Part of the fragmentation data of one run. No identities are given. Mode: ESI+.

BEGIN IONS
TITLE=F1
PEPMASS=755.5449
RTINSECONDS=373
576.904 30
575.895 48
575.401 51
402.268 211
401.265 999
398.761 84
398.259 138
386.257 47
378.272 60
377.264 300
374.255 36
184.073 189
END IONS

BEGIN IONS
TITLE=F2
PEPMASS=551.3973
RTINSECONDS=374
551.398 147
375.760 33
375.260 120
374.761 421
374.258 999
355.212 35
338.209 58
337.276 31
337.203 201
319.195 55
243.143 54
206.126 52
197.118 54
END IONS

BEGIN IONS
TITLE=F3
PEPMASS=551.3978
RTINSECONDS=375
551.397 150
375.261 112
374.759 468
374.258 999
355.215 52
338.209 59
337.273 34
337.205 310
320.200 36
319.192 67
263.236 34
243.143 56
206.124 90
197.120 83
149.013 43
131.000 39
END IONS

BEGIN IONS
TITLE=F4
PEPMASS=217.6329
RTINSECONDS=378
206.125 999
197.119 562
167.020 168
149.131 33
149.011 229
135.118 35
131.001 186
112.990 39
83.084 37
81.070 75
END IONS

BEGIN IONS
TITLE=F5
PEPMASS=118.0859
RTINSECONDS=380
118.086 999
115.030 93
114.500 131
105.519 86
END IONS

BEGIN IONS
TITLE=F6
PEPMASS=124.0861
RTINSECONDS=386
124.119 65
124.086 999
124.058 55
124.037 86
123.093 312
123.044 53
END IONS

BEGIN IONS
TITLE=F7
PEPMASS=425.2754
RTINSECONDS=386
409.338 172
394.735 212
385.152 139
377.760 159
375.761 146
375.261 384
374.990 271
374.765 364
374.248 886
338.210 159
337.208 218
319.196 139
266.251 172
248.141 999
208.017 159
190.036 245
175.150 152
173.014 146
161.122 185
161.029 179
135.076 132
126.031 205
122.098 179
117.025 218
100.125 351
84.056 179
79.056 165
79.019 165
END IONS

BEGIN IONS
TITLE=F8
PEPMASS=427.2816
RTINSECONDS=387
427.281 999
425.279 74
403.183 16
393.233 19
383.260 19
378.750 16
376.729 19
375.271 16
374.763 79
374.257 199
344.204 19
339.997 19
338.209 22
337.280 27
337.206 26
321.169 16
313.278 16
259.123 19
250.137 18
248.141 223
190.037 41
149.010 31
137.091 20
130.997 18
126.030 64
124.032 16
117.027 18
97.104 29
END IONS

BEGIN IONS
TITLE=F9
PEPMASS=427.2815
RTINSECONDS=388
427.281 999
425.261 43
425.212 19
395.774 10
395.273 19
393.233 19
385.234 11
375.779 13
375.251 18
374.757 66
374.258 134
374.181 13
355.223 14
355.182 11
315.001 17
271.291 15
250.092 16
248.143 49
225.134 11
217.217 10
208.048 24
190.045 13
149.010 20
148.037 15
140.999 11
131.002 18
116.043 14
81.070 19
END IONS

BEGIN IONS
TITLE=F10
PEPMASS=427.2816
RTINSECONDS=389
427.282 999
425.323 20
425.273 37
424.874 8
393.743 9
393.236 29
381.233 17
375.260 13
374.762 40
374.256 105
355.215 8
337.198 9
319.193 8
300.775 12
263.233 12
258.111 10
249.145 31
248.140 148
219.757 14
206.121 7
190.037 14
159.119 8
149.012 12
136.934 8
133.101 7
131.003 41
117.027 10
95.084 20
END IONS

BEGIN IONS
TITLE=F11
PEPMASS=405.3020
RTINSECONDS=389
405.301 999
387.288 155
384.668 101
383.231 122
366.770 147
333.151 205
313.256 216
295.233 119
289.208 101
288.087 104
269.177 111
268.076 115
263.253 111
255.062 144
251.051 115
243.048 104
239.182 104
230.004 104
225.191 151
207.008 137
191.146 219
191.000 115
166.979 108
148.118 108
135.116 101
131.007 129
85.066 115
81.070 97
END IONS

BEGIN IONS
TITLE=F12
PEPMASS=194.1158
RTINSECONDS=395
194.116 999
186.034 81
170.960 100
167.023 66
164.015 75
149.961 106
149.017 51
135.077 69
135.035 136
134.976 60
129.021 81
123.083 94
116.965 60
111.067 57
83.084 100
END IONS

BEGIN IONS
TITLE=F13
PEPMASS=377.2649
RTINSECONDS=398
377.265 999
375.282 68
375.222 95
357.088 29
350.255 93
345.191 78
337.202 56
327.010 73
314.211 49
313.218 46
299.865 39
297.081 93
296.198 41
279.169 41
261.070 56
215.113 44
208.169 46
191.094 46
187.062 51
185.092 46
185.029 51
111.078 58
94.013 51
90.978 80
90.057 49
89.060 61
82.946 61
END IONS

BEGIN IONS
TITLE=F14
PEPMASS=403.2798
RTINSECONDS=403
403.280 999
387.295 46
373.982 50
373.170 54
371.200 46
364.249 38
362.155 52
355.200 34
345.218 38
343.190 56
337.217 48
331.195 36
327.184 36
323.169 40
287.047 40
268.077 42
267.987 52
264.260 42
252.966 52
235.055 58
210.963 52
210.123 54
195.026 36
161.133 36
128.152 40
123.118 52
109.108 76
78.044 76
END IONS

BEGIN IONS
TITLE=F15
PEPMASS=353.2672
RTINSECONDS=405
353.265 999
351.265 44
351.183 49
351.094 51
349.300 57
334.925 72
331.306 85
331.277 59
325.149 53
314.389 78
313.290 114
311.251 49
311.185 70
307.112 44
305.185 47
298.104 74
279.111 57
265.256 47
264.269 74
239.231 57
212.093 49
191.990 61
184.066 55
182.042 66
167.025 49
163.141 49
159.118 66
123.120 59
END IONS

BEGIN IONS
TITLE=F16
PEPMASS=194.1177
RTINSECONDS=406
194.118 999
176.079 51
155.002 68
154.046 54
149.012 173
145.952 89
138.895 51
135.043 390
135.024 87
112.028 62
97.028 43
END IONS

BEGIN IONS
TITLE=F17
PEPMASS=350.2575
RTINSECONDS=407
350.259 999
348.240 45
338.164 49
332.216 77
331.289 55
331.227 174
327.155 81
318.998 89
316.104 75
314.282 57
313.276 122
313.207 146
296.258 71
295.114 41
291.111 51
267.257 59
239.239 144
231.143 120
229.141 51
227.098 43
223.046 184
215.131 41
200.876 43
167.021 43
148.119 57
114.027 71
112.029 69
85.099 49
END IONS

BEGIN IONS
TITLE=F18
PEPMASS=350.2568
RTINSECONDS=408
350.258 999
348.226 45
343.776 42
335.189 37
331.284 36
331.210 49
324.147 36
314.275 39
313.277 77
313.205 102
310.673 32
309.137 36
295.195 75
264.272 42
251.077 46
249.105 57
239.236 39
231.144 65
223.048 101
197.039 31
184.073 47
179.051 31
167.021 51
151.149 31
149.010 57
130.999 87
109.104 67
91.062 40
END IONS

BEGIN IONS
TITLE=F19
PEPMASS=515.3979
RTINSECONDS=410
515.399 295
456.336 57
405.261 79
398.045 69
388.251 62
367.189 112
358.950 59
351.253 67
350.754 136
350.301 62
350.256 999
334.806 64
331.215 263
313.209 201
240.068 62
239.141 79
231.829 82
231.142 285
223.054 131
214.136 67
185.045 74
183.062 67
166.946 79
151.147 69
143.999 57
131.002 77
123.122 94
106.905 62
END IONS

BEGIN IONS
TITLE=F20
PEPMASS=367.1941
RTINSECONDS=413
367.193 999
365.185 75
365.135 147
365.095 40
357.312 46
351.282 54
345.005 67
329.247 57
313.275 42
310.237 40
307.177 63
295.116 48
288.054 63
275.322 65
265.234 54
256.087 48
251.079 44
249.074 69
220.087 50
199.061 50
193.076 48
193.037 54
188.040 42
179.009 48
151.007 46
131.087 54
114.024 69
93.055 54
END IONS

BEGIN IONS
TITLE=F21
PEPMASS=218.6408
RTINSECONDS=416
217.100 263
216.135 147
210.113 63
208.131 53
207.131 999
190.041 48
178.945 66
177.105 58
168.023 40
167.021 369
166.996 48
163.145 53
156.064 83
152.151 51
149.131 131
149.010 311
131.001 506
122.106 81
120.077 51
111.114 58
109.102 101
97.099 46
95.086 66
83.084 63
81.068 81
END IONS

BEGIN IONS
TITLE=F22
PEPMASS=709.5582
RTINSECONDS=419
707.536 116
706.540 230
554.424 56
381.297 37
380.283 239
379.281 625
355.246 32
354.272 196
353.264 999
185.076 74
184.074 749
125.000 43
END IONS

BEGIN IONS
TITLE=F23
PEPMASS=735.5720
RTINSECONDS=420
735.573 96
733.555 146
732.554 317
554.417 38
380.287 148
379.281 855
379.231 31
185.075 100
184.072 999
125.000 49
END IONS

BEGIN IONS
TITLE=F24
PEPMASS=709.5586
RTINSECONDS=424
707.540 69
706.592 35
706.537 170
380.286 214
379.281 999
354.271 105
353.265 569
184.072 534
END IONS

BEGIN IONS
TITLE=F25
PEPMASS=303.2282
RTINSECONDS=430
303.231 999
301.702 52
301.273 57
301.238 73
301.219 44
286.947 38
274.145 76
262.151 155
235.163 79
227.178 63
221.143 65
199.146 57
198.885 93
175.047 60
162.133 106
161.131 65
139.145 90
135.104 79
81.069 98
END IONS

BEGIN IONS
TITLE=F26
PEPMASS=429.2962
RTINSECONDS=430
429.300 999
427.305 70
409.323 37
377.666 36
377.277 54
376.776 113
376.275 66
375.887 40
375.223 44
339.781 51
339.224 77
324.289 38
284.998 34
251.138 37
250.148 34
249.154 47
228.965 34
225.168 40
223.049 36
215.079 51
209.044 34
208.044 36
154.991 46
149.000 41
131.000 68
126.033 103
117.070 36
112.028 50
END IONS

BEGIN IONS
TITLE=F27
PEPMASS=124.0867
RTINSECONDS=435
124.085 999
124.034 114
123.965 51
123.081 152
123.050 77
END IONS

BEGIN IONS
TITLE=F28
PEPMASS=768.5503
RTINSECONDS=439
768.560 603
766.549 44
709.521 50
631.553 57
629.545 178
628.540 554
627.536 999
593.409 60
592.916 47
591.931 53
591.434 65
590.930 127
589.919 72
589.412 55
588.903 86
478.335 74
410.748 41
361.209 70
342.314 69
341.308 161
337.206 62
330.282 52
267.272 45
204.081 43
185.079 53
184.071 463
135.114 69
93.072 54
END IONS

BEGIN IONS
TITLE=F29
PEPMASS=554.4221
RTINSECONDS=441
554.423 93
552.346 68
479.326 50
451.122 57
449.319 55
421.787 93
416.729 58
395.239 50
377.274 151
376.775 400
376.694 57
376.273 999
370.342 60
369.336 199
357.215 71
357.190 55
340.220 120
339.217 211
265.246 63
244.149 85
223.047 49
198.120 54
166.172 52
122.990 52
112.038 85
109.102 52
88.041 52
83.009 54
END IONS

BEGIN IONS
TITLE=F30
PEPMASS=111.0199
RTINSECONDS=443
109.020 195
106.008 195
105.105 169
100.014 208
99.013 590
97.011 149
96.006 642
90.010 182
88.021 396
88.004 208
87.005 999
79.017 221
END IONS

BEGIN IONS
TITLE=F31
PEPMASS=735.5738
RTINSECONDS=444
735.571 91
733.556 147
732.557 399
380.283 245
379.281 999
185.074 50
184.073 797
END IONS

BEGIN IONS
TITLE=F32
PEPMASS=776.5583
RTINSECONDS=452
776.563 506
774.599 92
773.619 100
773.530 86
693.991 72
636.540 53
636.440 51
635.537 112
601.545 50
595.416 53
591.534 104
508.286 128
466.748 50
466.328 73
413.323 65
392.289 83
389.308 51
388.295 64
386.274 167
385.271 561
307.302 104
294.313 51
185.069 73
184.074 999
159.123 56
93.067 65
91.052 137
81.069 59
END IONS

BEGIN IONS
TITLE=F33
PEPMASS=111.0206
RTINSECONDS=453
109.019 166
99.014 132
88.005 244
87.005 999
79.017 195
79.001 200
END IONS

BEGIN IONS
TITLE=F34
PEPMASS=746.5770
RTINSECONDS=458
746.580 233
744.593 87
744.562 80
743.590 32
743.527 33
705.474 38
608.571 36
607.563 34
606.557 207
605.547 490
604.544 49
603.532 68
577.510 85
570.260 44
495.596 33
407.168 33
385.268 32
339.297 35
313.302 46
308.300 40
265.252 42
185.071 52
184.073 999
164.009 42
125.000 46
END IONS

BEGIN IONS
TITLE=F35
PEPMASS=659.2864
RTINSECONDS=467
659.293 999
656.429 95
637.443 61
635.958 87
619.320 83
575.222 46
567.289 51
531.911 49
530.184 51
515.803 56
479.324 56
475.790 46
432.141 44
422.337 49
416.161 53
413.839 80
405.233 63
386.250 85
383.205 66
365.307 53
339.186 58
323.132 63
318.201 61
313.200 109
301.206 61
211.090 70
163.012 61
136.931 49
END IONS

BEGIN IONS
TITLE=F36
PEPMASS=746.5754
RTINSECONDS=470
744.584 56
744.542 82
743.583 77
606.551 123
605.554 345
605.496 32
603.545 38
577.505 30
341.313 46
308.294 53
267.272 52
186.079 37
185.076 76
184.072 999
183.877 30
163.158 37
END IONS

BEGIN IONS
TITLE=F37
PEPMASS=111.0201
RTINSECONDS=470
109.016 90
106.014 122
100.012 274
99.012 248
98.029 216
97.026 220
97.010 679
96.010 382
89.950 112
88.022 63
87.003 999
END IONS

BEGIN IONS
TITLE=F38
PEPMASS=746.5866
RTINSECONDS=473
744.584 110
743.973 34
743.584 45
609.525 37
607.564 43
606.555 210
605.549 496
603.530 125
577.525 81
575.514 55
454.245 36
415.276 36
399.794 36
399.005 38
308.292 74
266.253 51
185.077 136
184.074 999
181.129 30
125.001 30
81.072 50
END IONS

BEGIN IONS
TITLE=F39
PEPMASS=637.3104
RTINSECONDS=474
637.303 999
635.477 96
633.428 59
583.240 59
582.243 112
581.244 733
569.439 84
551.435 125
526.231 64
525.200 134
525.170 93
509.379 59
477.317 68
451.744 66
449.145 80
394.099 82
393.091 200
337.193 59
337.024 214
332.218 105
331.212 89
302.221 73
301.210 118
295.194 105
184.076 66
167.042 68
147.115 143
133.090 57
END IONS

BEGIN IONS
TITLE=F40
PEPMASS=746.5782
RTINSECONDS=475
746.584 294
744.576 157
744.460 40
743.597 46
606.548 185
605.552 273
604.545 43
603.532 52
577.521 74
265.249 30
185.072 51
184.073 999
125.001 30
END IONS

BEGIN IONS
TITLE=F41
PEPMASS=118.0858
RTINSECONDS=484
118.085 999
77.116 85
END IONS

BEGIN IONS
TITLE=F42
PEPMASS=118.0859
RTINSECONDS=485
118.086 999
76.929 44
END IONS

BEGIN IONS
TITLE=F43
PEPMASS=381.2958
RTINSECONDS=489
381.298 999
379.178 101
371.312 92
365.343 133
359.179 280
357.195 829
341.180 234
340.968 119
340.187 137
339.180 376
335.155 247
238.066 87
232.042 87
223.025 119
217.036 206
209.065 101
206.018 101
199.024 137
195.074 160
189.007 119
185.004 110
176.987 124
174.989 206
168.997 105
155.036 170
148.991 115
142.976 101
124.998 101
END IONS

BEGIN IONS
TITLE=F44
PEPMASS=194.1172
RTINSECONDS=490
194.115 999
156.005 73
137.037 48
135.044 644
109.103 84
END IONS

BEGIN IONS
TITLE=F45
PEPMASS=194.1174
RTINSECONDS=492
194.115 518
167.004 71
150.106 78
135.043 999
101.943 112
END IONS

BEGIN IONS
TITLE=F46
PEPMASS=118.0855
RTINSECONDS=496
118.086 999
108.016 111
END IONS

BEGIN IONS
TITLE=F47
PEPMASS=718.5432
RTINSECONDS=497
718.545 243
716.563 66
706.509 66
581.543 49
579.540 79
578.527 332
577.519 687
576.529 83
575.485 49
433.784 47
426.269 39
364.207 40
361.204 40
341.288 49
339.209 37
313.272 37
307.146 37
248.238 56
231.033 76
186.073 56
185.081 110
184.073 999
170.093 42
154.945 49
124.996 42
123.118 40
95.082 69
84.042 39
END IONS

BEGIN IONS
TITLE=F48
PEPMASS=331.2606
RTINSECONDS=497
331.260 999
327.860 81
318.705 117
317.325 63
314.093 162
312.325 95
290.180 108
266.257 72
251.117 117
249.914 130
240.262 103
235.121 112
228.082 95
166.870 180
133.142 63
END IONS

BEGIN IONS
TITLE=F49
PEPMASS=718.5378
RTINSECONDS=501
718.543 608
716.513 111
679.372 54
582.433 51
579.527 122
578.527 239
578.464 78
577.522 925
575.511 152
565.544 70
506.352 72
423.725 56
419.747 76
413.273 58
373.921 51
308.329 70
308.292 58
305.973 51
297.267 56
262.901 56
247.245 76
239.235 97
185.077 74
184.073 999
129.974 80
123.116 68
107.088 51
98.986 70
END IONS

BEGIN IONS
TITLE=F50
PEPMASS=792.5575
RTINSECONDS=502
792.563 77
790.557 267
789.615 93
788.619 75
654.554 41
653.547 63
652.535 35
651.532 64
607.552 41
606.555 327
605.550 800
604.544 40
352.285 37
341.302 60
339.296 34
185.077 55
184.072 999
124.999 34
119.084 32
97.099 36
END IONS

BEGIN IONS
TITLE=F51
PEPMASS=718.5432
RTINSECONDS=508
718.538 342
716.558 93
716.309 81
707.917 60
579.522 62
578.522 490
577.518 745
577.451 83
577.353 83
575.471 62
522.509 58
521.511 63
520.508 153
313.275 72
282.277 56
275.078 56
265.277 123
264.268 335
204.085 456
185.072 88
184.072 999
168.067 86
157.977 60
144.066 123
138.059 62
137.128 70
126.054 120
125.005 56
END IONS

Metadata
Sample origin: Mus musculus
Instrument: Bruker impact HD (Q-TOF)
Study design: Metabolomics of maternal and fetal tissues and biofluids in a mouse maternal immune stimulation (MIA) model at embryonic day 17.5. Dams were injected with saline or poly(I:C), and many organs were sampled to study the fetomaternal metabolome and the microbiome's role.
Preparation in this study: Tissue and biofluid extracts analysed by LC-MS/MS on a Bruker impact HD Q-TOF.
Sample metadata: time: embryonic day 17.5
Dataset: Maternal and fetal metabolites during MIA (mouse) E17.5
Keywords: Microbiome, pregnancy, fetomaternal
Repository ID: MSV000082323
